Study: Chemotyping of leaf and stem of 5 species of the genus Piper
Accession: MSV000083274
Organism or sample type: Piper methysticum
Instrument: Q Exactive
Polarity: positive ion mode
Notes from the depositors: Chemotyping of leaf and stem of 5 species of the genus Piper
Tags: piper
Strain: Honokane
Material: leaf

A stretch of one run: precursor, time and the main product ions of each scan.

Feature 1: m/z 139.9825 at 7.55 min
116.967	10000
139.982	7593
80.946	1680
98.985	660
98.956	581
74.097	573
56.966	342
138.056	169
122.061	163

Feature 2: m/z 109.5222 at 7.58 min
87.005	10000
77.999	1851
96.010	730
86.007	236
72.938	170
90.948	120

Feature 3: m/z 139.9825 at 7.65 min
116.966	10000
139.982	8291
80.946	1501
98.956	710
98.985	651
74.097	601
56.966	415
138.055	211
122.060	205
111.969	139

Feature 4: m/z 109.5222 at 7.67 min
87.005	10000
77.999	1573
96.010	786
86.007	248
72.938	180
74.998	108
90.948	106

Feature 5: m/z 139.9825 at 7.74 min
116.966	10000
139.982	7983
80.946	1444
98.956	643
98.985	635
74.097	547
56.966	382
138.055	269
122.060	160

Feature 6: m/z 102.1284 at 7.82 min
56.966	10000
79.019	9390
102.128	9033
88.024	4199
70.013	2290
74.097	972
85.029	433
61.040	417
58.066	325
61.008	208
97.029	180

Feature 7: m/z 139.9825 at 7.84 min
116.966	10000
139.982	7793
80.946	1421
98.956	757
74.097	616
98.985	557
56.966	381
122.060	217
138.055	168
70.066	137

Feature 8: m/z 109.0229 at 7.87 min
86.007	10000
77.002	1433
95.012	1001
74.998	922
98.014	479
71.941	236
79.019	212
88.005	190
67.055	184
88.024	173
84.004	172
89.003	162
70.943	107
98.008	104

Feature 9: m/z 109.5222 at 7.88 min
87.005	10000
77.999	1650
96.010	793
86.007	256
72.938	174

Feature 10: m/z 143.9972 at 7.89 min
84.960	10000
79.019	3247
102.971	1611
88.024	1420
70.013	686
98.061	529
120.981	416
56.966	385
72.082	357
80.017	320
91.029	294
125.987	260
89.022	251
143.997	220
100.033	146
81.071	132

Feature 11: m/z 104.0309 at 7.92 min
58.066	10000
87.045	7925
81.015	4900
60.958	4868
86.061	2874
90.020	1831
69.034	1672
60.081	762
72.010	572
61.040	566
56.966	358
62.061	351
79.019	349
84.960	162
76.040	121
59.962	117
86.097	108
99.026	106

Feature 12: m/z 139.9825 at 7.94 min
116.966	10000
139.982	7666
80.946	1508
74.097	549
98.956	544
98.985	527
56.966	366
138.055	215
122.060	206
114.089	131

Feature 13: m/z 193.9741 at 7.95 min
170.974	10000
135.044	4054
59.050	3633
170.959	2987
141.970	2452
142.978	2323
152.948	2027
130.017	1733
108.962	1576
101.060	1556
111.969	1507
58.066	1342
60.053	1276
87.045	613
160.990	402
82.934	388
75.939	310
167.187	300
59.013	273

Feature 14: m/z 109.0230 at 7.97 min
86.007	10000
95.012	1003
74.998	827
77.002	754
98.014	464
71.941	259
88.005	258
84.004	254
89.003	192
67.055	188
65.993	183
70.943	174
88.953	166
79.018	148

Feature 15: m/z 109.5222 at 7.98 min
87.005	10000
77.999	1685
96.010	736
86.007	213
72.938	160

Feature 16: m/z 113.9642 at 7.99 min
71.030	10000
91.002	3231
72.938	2967
90.948	1663
80.035	1473
62.024	814
68.050	774
81.997	645
79.055	584
86.061	492
96.081	438
113.964	421
100.007	329
69.071	299
91.058	299
96.045	294
108.959	289
100.025	166
72.082	121
97.065	111
55.935	108

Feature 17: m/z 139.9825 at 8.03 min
116.966	10000
139.982	8716
80.946	1501
98.956	734
74.097	647
98.985	634
56.966	361
122.060	250
138.055	220

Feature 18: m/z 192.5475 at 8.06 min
131.049	10000
107.960	2360
56.966	2328
143.997	2087
169.974	1843
162.007	1831
59.050	1797
125.035	1287
151.950	1151
161.027	1105
169.960	1022
128.020	978
125.986	904
136.042	901
190.002	858
168.978	819
172.034	794
141.979	696
103.055	569
134.041	499
132.053	465
170.033	407

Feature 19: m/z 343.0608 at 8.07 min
320.044	10000
258.044	9579
302.034	6481
298.116	4738
240.033	3483
58.066	2586
266.089	2459
276.054	1420
204.033	796
297.112	612
59.069	577
300.132	534
203.039	510
265.086	474
343.063	451
283.093	414
232.065	358
223.028	357
214.055	312
216.033	292
238.095	272
205.018	269

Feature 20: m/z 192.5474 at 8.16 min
131.049	10000
107.960	9121
169.974	6235
59.050	4524
151.950	3914
128.020	3303
169.960	3291
56.966	2610
141.979	2340
143.997	1868
168.978	1742
125.035	1699
162.008	1440
161.027	1149
134.040	1019
158.997	974
167.977	920
136.041	901
125.987	525
146.030	497
129.020	491
172.034	484

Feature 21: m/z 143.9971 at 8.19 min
84.960	10000
79.019	3254
102.971	1630
88.024	1324
70.013	718
98.061	630
120.981	482
56.966	453
91.028	407
72.081	334
80.017	230
125.987	217
143.997	215
81.070	162
100.033	157
89.022	156
70.066	128

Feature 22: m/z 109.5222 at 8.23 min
87.005	10000
77.999	1588
96.010	659
86.007	217
72.938	164
90.948	121

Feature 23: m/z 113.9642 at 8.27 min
71.030	10000
91.002	3635
80.035	2510
72.938	2344
90.948	1526
68.050	836
86.061	751
100.007	559
113.964	546
79.055	529
62.025	495
96.081	438
81.997	400
100.025	342
96.045	203
69.071	196
91.058	184
108.959	152
72.081	144
97.065	140
97.029	129
72.045	119

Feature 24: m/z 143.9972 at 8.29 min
84.960	10000
79.019	3059
102.971	1561
88.024	1466
70.013	789
98.061	675
91.028	493
56.966	450
120.981	440
80.017	325
72.082	305
125.987	239
143.997	219
89.022	193
70.066	154
81.071	101

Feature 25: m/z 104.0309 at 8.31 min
58.066	10000
87.045	7861
60.958	4409
81.015	3503
86.061	2371
90.020	1737
69.034	1428
60.082	833
72.010	551
79.019	489
62.061	392
61.040	365
56.966	345
84.960	149
76.076	123
73.065	118
86.097	104
88.023	101

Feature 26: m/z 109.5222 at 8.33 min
87.005	10000
77.999	1722
96.010	684
86.007	245
72.938	167

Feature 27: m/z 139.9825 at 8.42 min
116.966	10000
139.982	8242
80.946	1743
74.097	762
98.956	762
98.985	676
56.966	507
122.060	257
138.055	174

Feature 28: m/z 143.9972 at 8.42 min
84.960	10000
79.019	3479
102.971	1500
88.024	1244
98.061	687
70.013	662
56.966	459
120.981	437
91.029	411
72.081	408
80.017	356
143.997	210
125.987	200
100.034	185
81.071	157
89.022	119
70.066	107
84.045	104

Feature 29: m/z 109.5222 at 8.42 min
87.005	10000
77.999	1711
96.010	728
86.007	225
72.938	184

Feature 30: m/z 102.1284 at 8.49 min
56.966	10000
79.019	9463
102.128	8066
88.024	4038
70.013	2238
74.097	860
61.041	502
85.029	445
58.066	250
61.008	169
97.029	153
72.082	142
